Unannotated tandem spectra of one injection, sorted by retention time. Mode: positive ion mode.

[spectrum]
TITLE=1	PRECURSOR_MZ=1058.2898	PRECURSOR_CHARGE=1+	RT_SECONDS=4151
149.0442|797
221.0833|999
222.0836|375
223.0796|370
225.0420|546
239.0939|357
281.0497|809
282.0500|419
283.0475|525
299.0605|534
301.0573|389
341.0162|459
343.0139|433
355.0690|665
356.0691|547
357.0663|703
359.0278|349
361.0245|352

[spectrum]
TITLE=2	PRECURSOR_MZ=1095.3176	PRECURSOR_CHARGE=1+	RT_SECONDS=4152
712.7720|135
727.6415|104
773.7716|131
800.8824|114
956.0112|183
984.1755|133
993.4830|115
1033.2004|122
1034.3707|152
1035.3687|117
1036.1494|243
1038.4663|115
1051.1194|95
1060.1313|160
1062.2894|91
1078.2089|999
1079.2444|456
1087.6730|325

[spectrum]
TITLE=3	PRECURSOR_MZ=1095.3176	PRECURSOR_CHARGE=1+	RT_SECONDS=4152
486.3795|93
539.6595|79
540.8299|106
541.7366|146
542.7113|86
554.4257|234
772.5551|342
784.5577|113
1007.0726|97
1008.2112|79
1035.9305|271
1037.0571|195
1059.1721|133
1060.0406|89
1077.1045|999
1078.1084|433
1082.4719|90
1086.3741|172

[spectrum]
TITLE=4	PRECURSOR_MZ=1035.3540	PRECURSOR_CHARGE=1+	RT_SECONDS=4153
482.5336|486
552.6669|349
553.6350|615
753.7844|120
829.9900|92
877.5400|129
879.8912|154
975.9559|141
978.0051|184
990.0330|205
992.1408|100
999.2728|93
1002.1929|97
1005.1804|96
1006.1462|108
1017.0961|817
1018.1517|999
1019.1584|176

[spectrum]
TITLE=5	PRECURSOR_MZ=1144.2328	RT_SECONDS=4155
552.6924|509
566.7662|37
578.7164|28
592.6990|999
891.6595|24
1126.0967|102
1127.3053|30

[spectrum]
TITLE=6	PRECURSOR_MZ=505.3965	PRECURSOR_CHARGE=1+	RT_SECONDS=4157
109.1452|84
123.1530|77
125.0952|51
151.1382|130
265.3130|51
281.2584|99
283.1772|89
295.2299|84
351.4191|76
361.3277|85
393.3646|52
403.4561|59
407.4872|59
417.1890|139
421.4912|52
486.8956|71
487.5637|999
497.2340|52

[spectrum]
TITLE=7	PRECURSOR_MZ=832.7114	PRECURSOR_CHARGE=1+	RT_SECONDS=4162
184.0430|999
797.8413|26
814.8955|84
815.8588|51

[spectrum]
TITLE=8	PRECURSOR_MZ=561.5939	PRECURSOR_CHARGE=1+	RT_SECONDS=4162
123.1287|113
151.1559|108
165.1639|176
207.2006|81
295.2791|85
309.2564|98
323.3586|98
337.3401|92
351.4014|115
379.4104|120
393.4210|129
407.4456|80
421.5175|85
449.4897|93
463.5656|107
491.6643|82
505.6900|116
543.6178|999

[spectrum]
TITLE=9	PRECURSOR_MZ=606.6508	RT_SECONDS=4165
284.3498|438
300.3549|674
338.3336|151
522.6812|107
548.6566|109
588.7169|999
589.6923|588

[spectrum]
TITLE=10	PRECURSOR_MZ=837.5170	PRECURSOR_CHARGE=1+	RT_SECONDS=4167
340.0577|128
445.4398|618
462.1882|20
463.4550|999
780.7205|27
819.6403|70
820.4854|140

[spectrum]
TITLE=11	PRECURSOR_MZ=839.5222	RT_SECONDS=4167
339.9937|140
341.0673|51
342.0466|120
445.4565|391
446.4667|313
447.4506|550
463.4211|846
464.4773|500
465.4702|999
629.5449|48
654.6575|80
762.4272|198
779.7400|56
792.5233|347
819.8178|43
820.8849|105
821.8264|301
822.5179|351

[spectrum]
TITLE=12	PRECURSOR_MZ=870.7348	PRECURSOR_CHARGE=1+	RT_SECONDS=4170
395.3323|55
397.3798|56
423.3076|93
425.3421|188
439.4090|93
441.2840|87
453.3521|55
455.2961|56
467.3729|65
523.4744|323
537.4911|94
551.4839|999
565.5142|60
669.6022|138
683.6098|67
698.6027|52
853.0145|132
853.7780|180

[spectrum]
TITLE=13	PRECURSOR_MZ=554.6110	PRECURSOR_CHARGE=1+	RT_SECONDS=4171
296.3303|252
297.3337|348
298.3370|45
300.3250|33
301.3283|40
535.5991|205
536.6026|60
554.6124|999

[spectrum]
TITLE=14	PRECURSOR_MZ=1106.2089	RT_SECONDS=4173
552.9428|699
553.7662|999
554.5894|356

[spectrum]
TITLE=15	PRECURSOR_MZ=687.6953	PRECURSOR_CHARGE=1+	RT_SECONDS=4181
379.3825|68
393.3457|78
407.4217|88
421.3705|86
435.4224|83
449.4069|85
463.4415|89
477.4984|93
491.5134|85
505.5072|88
519.5265|100
533.5331|72
547.5641|86
561.5945|99
589.6178|68
603.7455|96
651.7562|108
669.7430|999

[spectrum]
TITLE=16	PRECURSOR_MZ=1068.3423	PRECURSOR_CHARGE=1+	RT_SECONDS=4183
147.0651|177
149.0443|560
150.0434|59
207.0317|298
209.0105|75
221.0835|999
222.0838|234
225.0421|734
226.0426|154
239.0941|317
240.0944|64
281.0501|420
282.0504|133
295.1017|151
299.0603|289
300.0601|92
355.0693|99
356.0710|66

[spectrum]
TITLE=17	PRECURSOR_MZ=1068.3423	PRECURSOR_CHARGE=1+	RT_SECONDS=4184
147.0652|145
149.0444|405
167.0548|54
207.0317|266
209.0109|57
221.0837|999
225.0423|633
239.0942|291
266.9980|35
281.0502|429
285.0085|42
295.1020|157
299.0608|268
341.0159|39
355.0688|106
359.0280|28
369.1206|50

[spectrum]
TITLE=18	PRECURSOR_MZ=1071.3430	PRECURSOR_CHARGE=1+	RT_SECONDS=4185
147.0649|236
149.0442|604
207.0316|288
209.0117|93
221.0834|999
222.0841|378
223.0800|226
225.0421|762
226.0423|223
227.0380|159
239.0940|325
240.0948|111
281.0501|394
282.0503|218
283.0471|135
295.1021|109
299.0604|267
300.0602|125

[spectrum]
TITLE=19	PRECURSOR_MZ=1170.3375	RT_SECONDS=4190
459.6509|250
563.3693|343
566.7040|388
578.8558|386
592.5408|361
871.7213|440
888.0002|273
893.1196|351
966.1361|379
1013.0217|246
1040.3232|577
1044.3966|447
1110.0911|299
1112.4514|310
1135.9526|452
1140.7279|372
1152.1859|995
1153.1281|999

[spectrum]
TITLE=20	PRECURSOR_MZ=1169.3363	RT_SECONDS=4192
489.5890|86
610.4550|107
657.7541|77
662.6539|65
791.8481|84
967.8806|65
970.1895|52
994.0575|54
1029.3556|55
1036.3779|53
1039.8678|59
1067.1517|67
1109.3105|198
1111.2489|109
1123.3219|163
1151.2161|62
1152.1754|301
1169.3258|999

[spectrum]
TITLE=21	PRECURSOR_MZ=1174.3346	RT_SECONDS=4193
552.6041|289
566.6641|328
567.3752|41
607.6807|34
608.7480|491
620.6810|35
621.7559|49
622.7128|999
650.9227|85
659.6740|36
893.4047|34
921.6937|73
1114.1239|49
1131.1216|36
1138.1825|46
1140.4124|33
1156.2504|189
1157.2240|84

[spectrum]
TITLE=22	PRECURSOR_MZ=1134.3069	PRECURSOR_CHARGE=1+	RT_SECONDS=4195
149.0443|871
221.0835|999
222.0843|474
223.0801|499
225.0425|473
227.0387|394
281.0501|731
283.0475|512
299.0602|452
301.0580|433
341.0166|417
343.0142|587
355.0682|496
356.0697|440
357.0661|768
361.0251|411
553.6088|490
581.6399|529

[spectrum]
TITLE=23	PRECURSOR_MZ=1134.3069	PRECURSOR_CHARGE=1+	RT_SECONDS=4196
283.0332|299
341.0027|246
343.0267|299
355.0743|500
356.0689|525
357.0657|999
358.0470|539
359.0844|357
429.0768|358
430.1095|532
431.0844|966
432.0961|782
433.0784|599
505.1538|245
553.6754|308
580.6942|290
581.7446|393
1117.2479|349

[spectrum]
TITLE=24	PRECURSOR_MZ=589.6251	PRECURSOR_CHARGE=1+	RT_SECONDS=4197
151.1308|146
165.1429|78
193.1231|129
323.3599|75
337.3722|81
365.4364|110
379.3536|120
393.4127|106
407.4324|104
421.4354|135
435.4498|128
449.5511|109
463.5093|135
477.5737|114
491.4930|97
505.5510|129
519.5951|96
571.6084|999

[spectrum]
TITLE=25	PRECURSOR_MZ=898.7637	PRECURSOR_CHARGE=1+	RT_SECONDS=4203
437.3901|118
439.4028|133
465.3971|345
467.3921|596
483.3947|155
523.4894|99
549.5639|72
551.5144|999
579.5740|98
627.6165|79
711.6804|195
721.7069|150
722.7027|407
740.6997|76
756.6562|91
864.8259|109
880.9304|63
881.8202|148

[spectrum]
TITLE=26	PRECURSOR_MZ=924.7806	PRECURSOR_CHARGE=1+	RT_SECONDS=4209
439.3799|210
467.3944|999
483.4073|110
491.3901|285
493.4133|332
509.4268|667
575.5342|155
577.5638|692
593.5510|480
605.5873|134
653.6359|126
737.7028|452
747.6824|213
748.7237|593
765.6477|334
766.7180|157
782.6530|159
890.6987|170

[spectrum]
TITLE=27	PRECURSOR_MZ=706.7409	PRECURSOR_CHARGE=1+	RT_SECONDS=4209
167.1244|22
622.7245|43
632.8149|30
653.6667|111
660.7707|22
671.0875|87
671.7383|999
688.7573|227
689.7258|352

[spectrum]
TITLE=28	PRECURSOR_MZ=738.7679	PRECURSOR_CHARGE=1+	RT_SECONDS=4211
183.2342|100
439.4772|127
467.4131|121
631.8199|117
647.7578|166
650.6793|192
655.8522|188
667.7620|125
673.6955|327
674.8355|120
675.8906|177
682.4722|132
685.7673|343
687.8220|137
702.7484|131
703.7072|429
720.6225|999
721.6862|355

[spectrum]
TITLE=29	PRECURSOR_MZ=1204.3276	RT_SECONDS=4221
267.0266|104
281.0340|458
282.0315|170
283.1041|108
324.9615|102
341.0234|389
342.0147|148
343.0086|148
355.0698|713
356.0656|342
357.0885|302
429.0817|999
430.0814|501
431.0666|446
503.0936|489
504.1441|270
505.1749|374
1187.4119|137

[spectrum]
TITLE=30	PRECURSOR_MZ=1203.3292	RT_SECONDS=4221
267.0102|82
281.0156|466
282.0296|147
299.0074|70
324.9842|113
341.0353|326
342.0021|115
355.0688|647
356.0726|273
358.9982|64
415.0948|79
429.0782|999
430.0948|485
503.0712|518
504.0851|302
651.9323|66
1185.7566|90
1186.4165|94

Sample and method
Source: Homo sapiens
Mass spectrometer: LTQ Orbitrap Velos
Study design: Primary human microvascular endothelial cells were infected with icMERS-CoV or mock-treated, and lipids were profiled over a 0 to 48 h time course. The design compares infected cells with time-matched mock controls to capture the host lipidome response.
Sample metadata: time: 36 h; material: primary human microvascular endothelial cells; treatment: icMERS-CoV infection; extract: MPLEx chloroform phase (lipids); method: lipidomics, positive mode, HSS T3 column, LTQ Orbitrap Velos
Study: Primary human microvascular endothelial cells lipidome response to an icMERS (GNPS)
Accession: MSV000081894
